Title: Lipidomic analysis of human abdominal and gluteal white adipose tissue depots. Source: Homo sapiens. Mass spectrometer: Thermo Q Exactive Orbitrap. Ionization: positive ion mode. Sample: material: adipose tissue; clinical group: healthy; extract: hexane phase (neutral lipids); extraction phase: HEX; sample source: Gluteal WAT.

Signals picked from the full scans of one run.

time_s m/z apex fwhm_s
804 505.3917 1.4e5 319
804 376.2705 8.5e4 94
804 281.2119 6.9e4 53
807 633.5085 1.3e6 24
807 649.4817 5.0e5 16
807 521.3829 3.3e5 206
807 683.5018 2.7e5 11
807 657.5882 2.1e5 11
807 493.3518 1.8e5 209
807 753.6444 1.3e5 217
807 782.6510 1.3e5 24
807 342.3739 1.0e5 518
807 429.2616 9.4e4 142
807 257.1001 9.0e4 46
807 838.7498 7.3e4 45
809 661.5208 1.4e6 11
809 313.2742 1.2e6 19
809 685.4989 1.0e6 13
809 703.5693 5.4e5 8
809 595.5316 4.0e5 13
809 702.4902 3.1e5 13
809 753.4881 2.7e5 11
809 677.4958 2.5e5 11
809 356.2894 1.1e5 230
809 813.6583 1.1e5 16
809 779.6603 9.3e4 46
809 537.3570 8.4e4 27
812 529.4628 2.4e5 16
812 735.5544 1.2e5 11
812 783.6124 1.1e5 19
812 266.1733 1.1e5 37
812 717.5641 9.9e4 29
812 553.3919 7.2e4 16
817 586.5423 7.7e5 16
817 607.4717 2.8e5 13
817 659.4809 2.1e5 19
817 551.5045 1.8e5 22
817 881.7607 7.4e4 32
823 811.6450 1.6e5 59
823 785.6282 1.3e5 56
